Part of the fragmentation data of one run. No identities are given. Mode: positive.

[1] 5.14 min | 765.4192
```text
126.0555:19
133.0848:116
134.0896:20
166.0878:49
177.1119:90
180.1004:91
217.1058:21
229.1552:22
243.1199:27
261.1324:50
273.1120:25
301.1509:21
303.1684:27
304.1727:33
305.1591:21
331.1756:33
349.1841:34
375.2005:27
393.2103:64
394.2095:25
415.1880:19
424.1163:21
437.2358:36
438.2399:20
481.2620:70
482.2602:20
525.2877:35
551.3107:21
569.3164:21
570.3148:25
657.3577:20
762.4079:125
762.9081:123
763.4132:54
763.9072:44
765.4166:999
```

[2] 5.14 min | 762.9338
```text
131.0705:183
133.0853:999
134.0874:189
148.0756:133
155.0701:252
166.0895:311
173.1302:143
177.1110:702
179.1009:167
180.0989:363
199.0970:135
215.1416:161
217.1058:149
221.1364:305
240.1338:142
261.1285:326
277.1181:151
287.1425:141
303.1672:378
305.1564:331
331.1709:189
331.6694:154
349.1793:251
393.2088:420
408.1973:140
437.2323:450
438.2388:231
481.2602:544
482.2584:220
525.2875:601
526.2850:161
565.2849:146
569.3135:145
570.3148:149
613.3365:190
614.3410:222
```

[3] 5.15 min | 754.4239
```text
120.0806:173
133.0848:999
139.0753:147
157.0867:149
166.0874:196
177.1117:598
180.1019:443
215.0978:150
229.1539:194
261.1298:179
279.1324:137
283.1726:141
287.1454:253
296.1559:137
304.1769:140
305.1584:202
331.1728:131
349.1835:484
371.2241:129
393.2134:256
394.2047:166
399.1988:138
437.2359:218
464.1212:162
481.2632:393
525.2873:256
526.2856:177
569.3136:277
612.3278:131
629.2028:266
672.2538:131
697.3591:135
717.2552:422
718.2612:215
735.2626:394
736.2626:317
```

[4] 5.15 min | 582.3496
```text
102.0669:226
120.0789:144
129.0675:138
133.0865:193
136.0749:237
141.0705:161
143.1174:136
150.0611:150
166.0857:174
167.1074:144
177.1112:201
180.1001:999
181.1068:223
185.1645:154
213.1234:164
232.0574:148
232.0965:151
239.1136:136
243.0803:139
244.0604:161
246.0714:196
259.1150:174
259.1388:167
265.1209:143
299.1390:208
303.1680:225
304.1761:231
306.1415:150
313.1422:144
325.1818:136
432.1693:170
439.1301:208
439.1633:213
440.1500:154
579.3457:185
580.2179:149
```

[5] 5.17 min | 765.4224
```text
113.0617:51
127.0385:46
131.0729:45
133.0854:300
134.0882:52
137.0575:65
155.0674:52
166.0851:49
177.1115:273
178.1122:51
180.0995:229
181.0866:67
187.1441:47
199.1027:57
242.1496:52
261.1280:81
287.1494:55
303.1675:130
305.1580:64
332.1654:46
349.1834:62
376.2002:80
393.2114:85
437.2331:79
438.2297:66
481.2601:107
525.2861:131
526.2909:59
569.3102:67
570.3079:55
613.3425:90
762.4060:170
762.9122:87
763.4052:99
763.9121:53
765.4151:999
```

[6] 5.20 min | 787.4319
```text
131.0692:60
133.0856:167
137.0613:44
155.0704:41
166.0890:56
175.0955:45
177.1114:99
180.0996:55
191.0661:41
213.1288:41
214.1164:36
243.1218:49
244.0898:36
249.1196:38
261.1254:54
287.1539:56
303.1712:83
317.1156:47
331.1758:61
343.1803:36
345.1401:91
349.1814:75
393.2092:54
415.2578:40
437.2328:90
438.2387:40
481.2626:60
525.2895:106
569.3122:77
570.3081:36
613.3448:75
636.3307:42
784.4164:156
784.9219:161
785.4191:98
787.4301:999
```

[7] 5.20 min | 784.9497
```text
111.0429:174
128.0661:177
133.0850:999
136.0766:217
147.0776:181
155.0703:297
157.0923:198
159.0753:164
166.0432:196
175.0979:277
177.1099:539
180.1004:418
217.1289:166
229.1577:217
243.1237:207
245.1821:187
261.1319:207
287.1439:291
303.1706:192
305.1564:216
327.2021:220
331.1758:192
345.1466:488
349.1844:195
360.1774:256
375.2040:285
393.2062:510
401.2157:174
415.2544:214
437.2361:452
481.2626:421
525.2864:462
569.3160:290
613.3404:315
657.3608:183
690.3538:193
```

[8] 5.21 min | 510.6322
```text
89.0600:124
112.0785:152
120.0772:125
129.1006:144
133.0860:405
138.0542:108
161.1309:108
164.0697:111
166.0849:299
177.1127:153
180.1016:359
181.1063:158
195.1198:138
223.1792:146
246.0845:127
251.1749:108
280.0847:108
301.1556:117
303.1674:207
305.1487:147
339.1320:182
383.1358:118
396.3650:118
412.3241:155
413.3261:153
414.3354:361
415.3338:109
430.3319:111
460.1651:123
473.0797:113
476.1228:999
477.1284:400
490.1688:119
494.1335:945
494.2939:255
495.1351:477
```

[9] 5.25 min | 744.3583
```text
124.0761:59
133.0866:23
136.0715:20
138.0917:23
151.0478:22
175.1191:24
180.1017:999
181.1037:94
182.1085:21
284.1737:23
291.1656:22
299.1345:39
301.1531:54
303.1699:804
304.1713:136
305.1779:41
314.1685:27
317.1109:136
318.1127:43
343.1668:46
350.1391:24
357.1027:27
419.2345:26
433.1958:24
442.1929:59
443.2031:46
445.2000:21
450.1886:23
482.1879:27
607.2728:33
710.1642:21
741.3135:27
```

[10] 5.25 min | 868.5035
```text
116.0685:7
129.1059:9
132.0815:6
133.0859:7
155.0833:7
159.0930:9
177.1129:8
180.0998:16
181.0483:9
181.1083:9
186.0826:9
187.1062:8
224.7949:7
227.1015:7
229.8718:6
245.1165:13
272.1732:8
274.1436:7
278.1013:7
299.1418:9
303.1011:7
303.1678:27
314.1449:7
373.0992:6
396.6524:7
412.1344:7
428.3091:7
437.2474:7
443.1472:7
459.2715:7
503.1383:7
506.6981:6
532.2360:8
579.2387:7
773.3817:7
868.5040:999
```

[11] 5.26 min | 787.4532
```text
120.0798:243
133.0862:835
136.0757:371
137.0596:199
177.1124:385
180.1014:999
187.1429:203
191.0722:197
199.1785:197
206.0818:180
213.1234:193
214.1200:257
237.1197:263
244.0824:182
287.1505:243
298.0941:229
301.1554:193
303.1706:257
304.1674:190
309.1107:215
314.1699:195
316.2011:186
323.1856:233
328.2501:241
347.1710:245
349.1825:199
358.1560:199
428.3157:444
437.2245:259
467.1215:229
468.3031:203
483.1872:193
530.3189:184
638.3679:184
767.3500:207
771.1721:180
```

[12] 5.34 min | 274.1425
```text
94.0667:27
112.0732:23
122.0595:130
156.0800:36
158.0910:48
173.1064:68
184.0723:29
185.0704:26
186.0867:89
187.0890:21
189.0556:21
189.1016:37
200.0567:26
201.0653:95
201.1016:264
202.1041:35
211.0863:21
213.1023:58
214.0753:33
215.0827:26
229.0961:437
230.0987:70
242.0673:24
257.0915:999
258.0948:150
```

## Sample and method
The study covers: Homo sapiens, Rattus norvegicus
Acquired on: maXis
Preparation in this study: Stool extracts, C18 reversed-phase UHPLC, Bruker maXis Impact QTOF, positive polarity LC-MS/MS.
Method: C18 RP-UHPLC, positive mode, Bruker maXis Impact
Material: stool
Study: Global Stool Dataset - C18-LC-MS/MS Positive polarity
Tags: Stool
